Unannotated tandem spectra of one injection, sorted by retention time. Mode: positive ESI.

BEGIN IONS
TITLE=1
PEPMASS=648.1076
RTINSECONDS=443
99.077 5
108.082 6
116.075 4
117.089 8
175.132 7
215.148 4
337.106 100
338.112 7
648.106 76
END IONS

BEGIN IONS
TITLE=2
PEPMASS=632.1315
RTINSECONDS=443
81.025 11
99.076 30
101.093 10
108.083 69
115.073 40
117.089 100
137.104 46
157.120 39
166.127 48
175.133 91
176.135 8
176.784 10
186.126 24
195.150 43
195.802 46
196.146 11
204.150 13
214.134 11
215.149 42
224.173 21
233.175 61
244.168 10
273.191 18
291.217 18
302.207 11
313.200 11
389.252 18
390.255 9
447.291 26
456.320 8
487.314 8
505.332 31
561.353 9
563.373 15
621.422 13
622.422 9
END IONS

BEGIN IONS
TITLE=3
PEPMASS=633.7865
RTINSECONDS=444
81.026 31
87.040 34
99.076 36
101.091 14
108.083 100
115.073 33
117.088 84
137.105 48
157.121 36
166.127 62
175.132 93
176.789 13
177.119 14
186.123 43
195.148 32
195.802 31
196.139 17
206.138 17
215.149 64
224.169 18
233.174 59
235.160 15
244.165 28
253.841 15
262.197 14
273.187 38
291.218 22
293.210 11
302.210 21
317.898 16
389.252 19
447.294 29
448.291 12
505.337 38
563.380 26
621.423 20
END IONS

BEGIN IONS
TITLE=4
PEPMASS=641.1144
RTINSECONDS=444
81.028 21
99.078 38
115.073 21
117.088 67
175.133 46
186.123 57
215.148 55
224.171 22
233.178 32
247.830 71
255.157 24
267.179 62
286.848 28
302.205 22
306.203 22
325.197 31
331.209 23
331.231 36
337.106 27
351.228 39
371.240 29
379.239 21
380.244 29
386.221 27
387.229 21
389.251 35
408.254 32
409.273 33
409.766 38
438.291 50
447.285 22
467.313 100
467.809 34
487.325 21
505.350 25
525.354 46
END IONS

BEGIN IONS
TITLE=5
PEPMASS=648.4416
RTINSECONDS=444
117.087 9
175.130 8
233.175 6
337.105 100
338.107 13
447.286 5
648.441 70
END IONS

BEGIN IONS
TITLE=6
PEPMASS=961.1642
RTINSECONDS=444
117.093 1
175.132 1
233.172 1
265.033 1
302.208 1
331.215 1
337.100 1
340.732 1
418.301 1
447.295 1
505.336 1
506.339 1
561.352 1
563.372 1
621.423 1
622.411 1
679.467 3
680.466 2
737.489 2
795.548 1
796.543 1
853.587 2
854.593 1
911.628 1
951.171 1
957.683 1
958.183 5
958.340 1
958.685 7
959.188 4
959.277 1
959.452 1
959.586 1
961.165 100
END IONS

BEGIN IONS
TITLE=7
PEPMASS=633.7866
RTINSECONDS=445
81.027 26
87.041 20
99.077 29
101.094 32
108.083 100
115.071 41
117.088 62
118.090 14
137.105 58
157.119 39
166.126 76
175.133 64
186.123 22
195.149 38
195.806 26
196.140 25
204.155 13
206.139 23
215.149 45
224.168 15
233.176 59
235.162 14
244.169 18
253.188 11
253.849 11
273.193 19
291.216 21
302.210 10
331.218 10
389.250 23
398.278 11
447.295 29
505.340 27
563.378 18
621.424 19
622.425 12
END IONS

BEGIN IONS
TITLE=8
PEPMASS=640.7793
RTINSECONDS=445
99.078 21
117.089 46
137.105 28
157.121 26
175.132 47
186.124 34
215.144 40
228.816 50
229.152 27
233.176 23
247.834 100
248.159 23
267.177 42
273.191 42
305.874 52
313.196 31
342.219 37
350.223 25
351.730 26
380.247 56
380.743 42
389.252 35
409.268 54
429.284 24
437.278 21
438.289 59
438.780 29
447.289 49
467.311 78
497.342 25
505.333 29
506.335 23
525.351 23
555.372 23
603.385 25
638.545 24
END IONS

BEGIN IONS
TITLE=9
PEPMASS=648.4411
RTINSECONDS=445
101.092 5
115.072 6
117.088 10
137.104 7
166.125 5
175.132 10
337.105 100
338.111 12
409.265 5
447.291 5
621.411 5
648.439 89
END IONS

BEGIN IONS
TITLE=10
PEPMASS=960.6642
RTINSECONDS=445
87.047 1
159.145 1
175.132 1
242.274 1
302.207 1
302.896 1
371.241 1
389.254 1
447.305 1
476.821 1
503.316 1
603.404 1
621.420 1
653.821 1
679.450 1
737.499 2
738.515 2
795.551 1
796.536 1
853.585 1
868.100 1
904.233 1
911.624 1
953.821 1
956.684 1
957.699 1
958.187 4
958.682 7
960.661 100
END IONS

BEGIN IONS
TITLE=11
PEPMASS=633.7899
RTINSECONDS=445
81.027 18
87.040 34
99.076 40
101.094 15
108.083 92
115.072 37
117.089 100
137.105 92
157.122 37
166.126 48
173.115 12
175.134 69
176.136 17
177.118 18
186.125 41
195.147 44
195.803 49
206.138 16
214.135 12
215.146 47
224.165 24
233.175 61
234.176 12
235.161 24
244.170 28
253.849 15
273.191 41
291.216 21
302.210 15
389.257 23
427.298 12
447.288 21
505.332 29
506.337 14
563.371 20
621.409 16
END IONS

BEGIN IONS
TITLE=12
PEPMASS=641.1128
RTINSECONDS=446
81.026 28
101.092 24
157.119 23
175.134 36
186.125 46
215.145 31
228.819 38
229.146 38
233.177 28
244.168 51
247.830 100
248.168 36
267.181 67
267.844 26
273.186 48
302.209 49
325.199 35
331.213 24
351.216 31
351.734 36
371.237 54
380.249 55
380.751 27
389.249 73
409.267 76
409.774 24
438.289 47
438.796 37
447.293 58
467.310 60
467.803 40
496.327 43
505.327 54
506.345 27
563.375 33
621.419 23
END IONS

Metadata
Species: Homo sapiens
Instrument: maXis
Sample: material: skin; clinical group: healthy
Data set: DrugMetabolism
